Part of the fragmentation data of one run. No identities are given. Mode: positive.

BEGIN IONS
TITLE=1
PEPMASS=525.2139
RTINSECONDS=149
349.182 100
350.189 22
525.214 54
END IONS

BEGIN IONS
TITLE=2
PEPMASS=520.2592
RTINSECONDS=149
89.057 26
133.086 22
221.129 5
283.172 6
288.176 6
309.190 5
327.198 100
341.199 7
349.182 30
359.169 8
378.195 6
393.200 5
395.147 7
417.128 7
427.217 6
431.131 9
437.653 6
438.208 5
475.107 6
517.214 7
518.261 7
520.262 29
END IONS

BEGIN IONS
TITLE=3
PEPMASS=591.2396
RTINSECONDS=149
115.037 5
154.087 5
208.070 5
229.151 6
237.009 5
331.178 5
375.206 11
393.410 5
411.131 6
419.219 10
437.237 44
438.245 9
439.235 5
460.251 6
466.089 7
495.547 5
499.189 25
519.229 7
520.412 5
571.239 8
589.278 6
591.238 100
END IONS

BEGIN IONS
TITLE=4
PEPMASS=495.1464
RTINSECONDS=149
124.075 6
133.083 7
142.925 4
229.040 7
231.111 4
274.155 4
278.917 4
283.101 5
287.142 4
304.160 4
325.085 4
357.220 4
359.242 4
375.188 7
380.197 4
387.994 4
410.219 4
415.202 4
447.146 8
478.160 5
493.107 4
495.146 100
END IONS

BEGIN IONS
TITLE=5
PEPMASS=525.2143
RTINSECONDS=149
281.186 3
305.148 3
328.199 3
349.183 93
350.182 10
351.185 5
446.135 3
522.252 5
523.044 3
525.214 100
END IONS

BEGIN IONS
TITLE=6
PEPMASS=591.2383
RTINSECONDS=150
126.090 6
170.079 8
222.087 6
240.138 5
269.139 7
286.035 6
376.208 6
377.920 6
403.149 9
419.226 15
437.234 61
438.235 10
468.532 8
499.194 29
519.550 9
550.351 7
563.047 7
571.256 6
585.249 7
587.249 6
587.363 5
591.239 100
END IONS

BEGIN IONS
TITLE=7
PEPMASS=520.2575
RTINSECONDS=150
89.055 24
133.085 25
134.085 10
147.118 11
164.977 11
177.110 12
193.074 13
200.107 12
211.054 13
229.038 10
239.038 10
246.129 11
327.199 100
328.208 20
341.179 38
349.183 19
415.681 11
437.233 27
501.659 10
517.200 51
518.192 12
520.255 66
END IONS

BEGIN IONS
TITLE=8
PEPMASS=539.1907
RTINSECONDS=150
87.041 7
127.037 7
169.059 8
199.132 8
212.946 9
252.080 6
263.101 8
295.980 6
305.156 15
363.085 13
363.160 70
364.120 9
365.151 12
366.115 7
384.057 6
402.678 6
435.652 7
469.733 7
499.116 7
503.584 8
536.235 10
539.192 100
END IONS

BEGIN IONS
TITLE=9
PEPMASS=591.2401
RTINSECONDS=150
152.066 9
202.011 9
250.114 9
281.099 12
303.191 8
304.116 10
318.072 10
415.274 10
419.223 12
433.259 9
437.238 57
438.231 13
443.243 12
447.243 8
499.188 45
515.767 10
548.149 8
553.140 9
565.120 8
573.697 10
589.158 14
591.239 100
END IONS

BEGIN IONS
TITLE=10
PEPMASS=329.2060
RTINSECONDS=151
89.059 97
90.062 5
133.085 100
134.088 10
177.111 39
178.116 5
221.137 8
239.147 7
283.174 8
327.200 89
329.205 3
END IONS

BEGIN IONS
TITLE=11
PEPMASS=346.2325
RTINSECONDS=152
89.059 42
133.085 41
134.088 4
177.111 19
183.077 15
221.137 4
239.148 3
327.200 100
328.203 31
329.204 5
344.226 5
END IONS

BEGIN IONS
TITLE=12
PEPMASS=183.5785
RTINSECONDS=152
97.967 10
100.992 5
117.042 4
119.001 4
126.043 19
130.049 3
139.051 40
141.955 6
145.015 14
148.055 11
161.063 100
162.065 5
163.027 23
181.035 4
END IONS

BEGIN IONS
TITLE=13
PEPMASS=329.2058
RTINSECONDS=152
89.059 80
90.062 4
133.085 92
134.088 8
177.111 38
178.114 5
221.137 8
239.148 7
283.174 8
327.201 100
329.206 4
END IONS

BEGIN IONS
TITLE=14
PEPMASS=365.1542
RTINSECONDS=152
305.156 12
363.162 100
END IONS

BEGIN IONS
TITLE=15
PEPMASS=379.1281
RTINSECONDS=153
145.016 4
159.032 2
163.027 3
177.042 5
189.044 5
203.058 3
207.055 6
221.069 3
233.068 9
247.084 3
251.078 8
261.128 2
277.095 17
278.101 2
291.110 6
295.104 2
319.135 13
321.119 3
377.140 65
379.130 100
END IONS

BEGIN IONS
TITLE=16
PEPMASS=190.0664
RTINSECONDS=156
95.024 1
113.034 1
117.038 2
126.043 5
130.048 1
132.980 1
133.019 1
135.883 1
139.053 13
145.015 2
146.039 2
148.058 2
148.900 3
152.058 1
155.050 1
160.066 1
161.064 20
163.030 3
167.159 2
167.972 1
168.054 3
190.066 100
END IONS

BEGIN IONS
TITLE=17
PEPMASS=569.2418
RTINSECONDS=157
103.038 4
393.209 100
394.210 14
395.212 5
569.241 57
END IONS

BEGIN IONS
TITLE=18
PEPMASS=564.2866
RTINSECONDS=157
89.059 49
103.037 22
133.084 22
177.110 25
185.043 10
187.101 11
254.143 11
301.100 11
371.228 100
372.230 37
385.146 11
385.204 57
386.208 24
393.209 81
463.241 13
468.094 14
481.253 18
527.859 12
550.323 11
561.212 23
562.240 25
564.288 64
END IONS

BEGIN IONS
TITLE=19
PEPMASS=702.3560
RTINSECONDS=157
176.065 3
177.111 3
266.106 3
296.115 6
323.074 3
372.704 4
374.958 3
379.125 10
397.143 3
446.202 3
456.165 3
456.923 3
503.681 4
525.294 3
660.332 3
666.332 23
667.350 8
684.341 12
685.336 7
690.719 3
700.305 8
702.355 100
END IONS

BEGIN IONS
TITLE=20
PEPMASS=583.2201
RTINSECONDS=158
75.042 4
97.050 4
103.044 6
122.020 5
147.004 5
181.031 5
235.072 5
251.081 5
336.707 7
349.182 9
407.187 100
408.194 21
409.192 14
425.195 5
466.171 5
479.059 7
486.459 5
523.662 5
534.138 6
580.261 9
581.185 6
583.218 72
END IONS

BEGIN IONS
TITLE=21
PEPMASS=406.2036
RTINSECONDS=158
89.056 8
136.074 9
168.083 6
174.083 7
177.079 7
189.044 6
205.088 34
210.965 7
230.138 9
245.107 7
257.103 9
274.116 7
285.051 8
301.095 10
351.204 17
371.215 13
383.062 24
391.199 12
397.226 6
401.070 9
402.089 15
406.200 100
END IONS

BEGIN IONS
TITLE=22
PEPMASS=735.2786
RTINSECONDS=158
189.040 4
207.052 3
233.069 14
234.070 2
236.935 2
251.078 9
259.085 2
277.095 13
301.098 3
303.106 2
321.119 6
365.147 11
366.149 2
393.210 2
395.180 2
409.173 39
410.174 4
413.162 2
589.148 2
607.157 3
733.273 3
735.280 100
END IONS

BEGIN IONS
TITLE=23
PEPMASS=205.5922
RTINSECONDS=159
100.990 3
117.035 6
124.991 6
126.042 7
127.051 3
130.041 3
130.971 3
139.051 12
145.018 25
148.055 14
152.059 4
156.035 4
160.872 3
161.009 4
161.064 89
163.027 19
181.038 7
182.080 3
183.078 100
184.077 5
189.043 32
196.086 9
END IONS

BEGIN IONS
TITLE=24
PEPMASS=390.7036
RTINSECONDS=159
89.059 35
133.085 35
134.088 3
177.111 20
178.114 3
205.090 37
221.137 5
283.176 3
327.200 4
371.227 100
372.231 26
373.233 6
388.253 15
END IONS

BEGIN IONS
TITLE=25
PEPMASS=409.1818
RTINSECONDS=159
349.183 13
407.188 100
409.185 15
END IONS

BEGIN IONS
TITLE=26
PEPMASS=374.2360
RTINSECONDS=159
87.043 5
89.059 100
90.062 31
133.085 82
134.088 45
135.090 7
177.111 31
178.114 27
179.116 6
221.137 5
222.141 7
284.178 6
328.203 8
371.226 5
372.231 91
374.236 4
END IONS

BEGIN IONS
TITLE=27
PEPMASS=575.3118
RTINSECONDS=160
183.077 4
205.090 100
206.090 4
390.202 13
390.703 5
END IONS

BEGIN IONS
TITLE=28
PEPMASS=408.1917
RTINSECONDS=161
349.183 51
350.185 8
408.192 100
END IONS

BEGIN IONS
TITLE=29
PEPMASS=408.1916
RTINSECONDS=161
349.183 59
350.185 10
408.191 100
END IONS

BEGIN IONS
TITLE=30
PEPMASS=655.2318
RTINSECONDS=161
89.059 7
103.037 11
131.070 3
133.085 14
156.010 20
177.111 7
191.091 3
235.116 3
271.030 28
272.035 3
367.193 3
385.206 100
386.210 16
387.210 3
END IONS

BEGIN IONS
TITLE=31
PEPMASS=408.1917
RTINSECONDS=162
349.182 58
350.185 10
408.191 100
END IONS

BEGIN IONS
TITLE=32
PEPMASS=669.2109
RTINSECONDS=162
103.038 21
147.066 6
156.010 52
157.014 4
191.090 4
235.115 6
271.031 100
272.033 12
273.029 8
323.170 3
353.179 14
399.185 65
400.188 12
END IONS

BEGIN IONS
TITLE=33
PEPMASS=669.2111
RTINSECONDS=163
103.038 17
147.065 7
156.010 46
157.012 5
191.089 8
235.116 6
271.031 100
272.031 15
273.027 7
353.178 14
399.185 70
400.190 15
END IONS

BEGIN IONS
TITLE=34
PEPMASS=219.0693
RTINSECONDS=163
117.039 3
126.042 10
133.028 4
137.034 3
139.049 9
140.042 3
145.016 6
146.040 10
148.057 3
152.059 4
155.046 8
161.065 23
168.053 49
169.055 3
177.041 5
181.038 2
181.062 8
182.058 3
189.046 4
190.068 45
191.065 2
219.070 100
END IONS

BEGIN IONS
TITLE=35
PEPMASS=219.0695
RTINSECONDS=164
103.039 2
117.038 6
120.025 3
123.138 2
126.042 6
134.038 3
138.025 2
139.051 16
140.028 2
146.039 18
148.054 6
154.026 3
155.046 2
161.063 16
163.024 6
168.052 32
177.052 5
181.063 8
190.067 32
191.073 3
207.053 3
219.071 100
END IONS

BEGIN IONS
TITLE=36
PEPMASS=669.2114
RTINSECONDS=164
89.060 5
103.038 20
103.077 4
147.062 6
156.010 36
189.043 5
191.093 15
207.054 4
235.116 9
248.109 6
253.130 4
257.116 6
271.031 100
272.032 15
273.026 8
277.092 4
297.152 4
353.179 16
399.188 71
400.186 11
470.204 4
497.231 7
END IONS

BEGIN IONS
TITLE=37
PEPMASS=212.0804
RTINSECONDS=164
139.051 7
144.977 4
146.047 3
148.056 7
161.063 27
168.056 7
170.051 3
181.035 3
183.078 17
183.153 3
184.079 5
187.029 3
189.042 2
190.058 4
191.039 3
196.131 2
212.079 100
END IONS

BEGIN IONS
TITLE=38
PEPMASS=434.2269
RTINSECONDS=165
89.058 31
133.085 35
177.111 20
221.137 8
227.103 26
265.163 3
327.200 3
371.226 4
415.253 100
416.257 26
417.258 5
432.280 35
END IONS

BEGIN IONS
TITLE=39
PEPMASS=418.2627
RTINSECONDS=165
87.043 4
89.059 100
90.062 24
131.070 3
133.085 92
134.088 38
135.090 5
177.111 40
178.114 24
179.116 4
221.138 9
222.141 9
266.167 4
328.203 6
372.231 8
415.253 13
416.257 93
418.262 4
END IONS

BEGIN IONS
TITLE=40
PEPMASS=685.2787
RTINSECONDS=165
89.058 12
133.085 21
156.011 7
177.111 10
271.030 7
415.253 100
416.258 18
417.263 4
513.195 3
END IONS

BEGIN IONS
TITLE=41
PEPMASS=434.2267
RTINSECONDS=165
89.059 30
133.085 36
177.111 21
221.137 8
227.103 23
265.163 3
327.201 3
371.227 4
415.253 100
416.256 25
417.259 6
432.279 34
END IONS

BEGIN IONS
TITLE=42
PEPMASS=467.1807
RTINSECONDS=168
207.051 3
233.068 3
349.183 5
407.188 19
408.191 3
465.193 100
467.182 53
END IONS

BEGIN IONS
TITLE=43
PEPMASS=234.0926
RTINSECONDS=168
103.038 4
113.037 2
115.005 3
126.042 4
133.015 2
139.051 12
145.017 2
146.041 5
148.058 3
152.059 5
159.048 4
161.064 20
162.064 2
163.028 7
168.053 6
174.073 5
183.077 22
189.042 4
205.090 25
207.051 2
212.077 4
234.093 100
END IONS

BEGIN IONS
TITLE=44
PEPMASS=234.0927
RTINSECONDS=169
108.033 2
126.044 5
139.052 8
145.016 4
146.039 3
148.056 4
152.057 8
159.050 5
161.064 17
163.027 6
168.057 2
174.072 6
183.078 24
189.041 3
196.084 4
203.075 4
204.071 2
205.017 2
205.090 23
212.078 3
221.070 2
234.093 100
END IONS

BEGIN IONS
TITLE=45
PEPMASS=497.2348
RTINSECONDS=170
103.037 1
151.097 1
164.088 1
169.097 1
211.084 1
249.112 1
261.148 1
264.098 1
275.150 1
289.034 1
303.137 1
327.293 1
347.652 1
377.097 1
419.721 1
420.711 1
439.127 1
468.747 1
481.198 1
495.155 1
495.245 3
497.235 100
END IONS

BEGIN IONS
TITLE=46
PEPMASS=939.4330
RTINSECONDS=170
249.117 100
250.120 6
257.103 5
423.155 6
478.255 36
478.755 15
479.255 4
481.159 99
482.160 17
483.157 8
483.239 5
END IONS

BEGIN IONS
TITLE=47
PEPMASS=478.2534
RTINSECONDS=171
89.059 34
133.085 39
177.111 21
221.137 8
249.116 31
265.163 4
415.252 3
459.280 100
460.283 22
461.285 4
476.306 54
END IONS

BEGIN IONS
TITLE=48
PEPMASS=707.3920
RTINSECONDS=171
227.103 4
249.117 100
250.118 6
478.254 11
478.757 5
END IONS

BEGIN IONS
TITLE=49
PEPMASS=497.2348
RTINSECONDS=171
437.235 12
495.241 100
497.237 23
END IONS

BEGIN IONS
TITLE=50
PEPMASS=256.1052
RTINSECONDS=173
139.052 10
146.041 10
147.040 4
148.053 3
152.058 4
159.050 6
161.064 26
163.027 7
168.053 5
174.071 14
177.044 3
181.063 4
183.077 14
189.047 4
205.091 19
207.053 8
225.089 3
227.103 11
233.068 4
234.092 3
251.082 6
256.106 100
END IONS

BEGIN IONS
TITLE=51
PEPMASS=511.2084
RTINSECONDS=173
145.016 2
189.043 3
207.053 5
233.068 6
247.084 2
251.077 5
277.097 3
393.208 3
409.173 2
451.215 10
452.216 2
453.205 2
509.220 57
511.207 100
END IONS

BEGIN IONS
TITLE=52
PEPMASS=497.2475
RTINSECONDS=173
437.235 13
495.241 100
497.245 5
END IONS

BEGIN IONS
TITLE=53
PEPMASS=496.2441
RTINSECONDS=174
437.236 57
438.239 10
439.238 2
496.244 100
END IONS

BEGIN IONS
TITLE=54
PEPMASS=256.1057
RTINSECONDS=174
139.052 12
145.016 5
146.041 7
148.053 3
152.058 5
155.048 3
159.049 5
161.065 16
163.026 3
168.054 9
174.071 5
181.061 4
183.076 13
189.042 4
196.084 4
205.090 16
207.056 3
212.084 3
227.104 10
233.072 2
234.095 4
256.106 100
END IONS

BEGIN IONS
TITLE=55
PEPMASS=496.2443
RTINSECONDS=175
437.235 67
438.240 12
439.242 3
496.244 100
END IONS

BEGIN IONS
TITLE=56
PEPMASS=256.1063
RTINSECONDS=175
115.009 2
139.052 9
145.018 2
146.041 6
152.063 6
161.064 18
163.027 3
168.053 3
174.073 10
181.058 3
183.076 15
189.042 5
196.083 2
203.069 5
205.091 13
207.052 5
225.086 2
227.102 9
233.073 4
234.092 2
251.079 4
256.106 100
END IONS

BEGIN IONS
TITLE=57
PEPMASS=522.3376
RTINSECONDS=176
89.059 42
133.084 46
134.088 4
177.111 22
221.137 7
265.163 4
271.129 22
309.191 3
459.280 3
503.306 100
504.309 23
505.312 5
520.333 89
522.336 5
END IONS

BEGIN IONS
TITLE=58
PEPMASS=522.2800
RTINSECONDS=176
89.059 35
133.085 40
177.111 20
221.137 8
265.163 5
271.130 26
309.190 4
459.280 3
503.306 100
504.310 24
505.311 5
520.332 94
END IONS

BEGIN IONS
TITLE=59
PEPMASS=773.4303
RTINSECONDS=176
249.116 4
271.130 100
272.132 6
522.280 11
522.781 5
END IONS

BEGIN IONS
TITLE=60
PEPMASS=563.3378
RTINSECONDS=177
89.059 30
133.085 32
177.110 13
221.137 4
503.306 100
504.308 24
505.308 4
561.247 3
END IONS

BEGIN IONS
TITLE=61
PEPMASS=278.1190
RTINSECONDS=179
139.051 6
145.017 3
146.039 9
155.047 4
159.048 8
161.064 12
168.055 9
174.073 5
181.062 11
183.077 11
189.042 3
196.085 9
203.073 5
205.089 11
207.054 5
225.087 4
227.103 15
233.069 6
249.114 8
251.079 7
256.109 3
278.119 100
END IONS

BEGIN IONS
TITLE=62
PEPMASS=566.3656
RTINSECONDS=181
87.043 3
89.059 35
133.085 36
177.111 17
221.137 4
265.163 3
293.142 16
547.332 68
548.336 17
549.338 4
564.359 100
566.366 6
END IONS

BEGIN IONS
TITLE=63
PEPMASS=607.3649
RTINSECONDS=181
89.059 27
133.085 26
177.111 15
221.139 5
547.332 100
548.334 25
549.340 4
END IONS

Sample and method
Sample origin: Homo sapiens
Acquired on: maXis
Study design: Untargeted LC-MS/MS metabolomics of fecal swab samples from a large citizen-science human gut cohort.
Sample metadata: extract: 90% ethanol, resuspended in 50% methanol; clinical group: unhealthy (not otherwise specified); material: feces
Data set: AmericanGut3K dataset
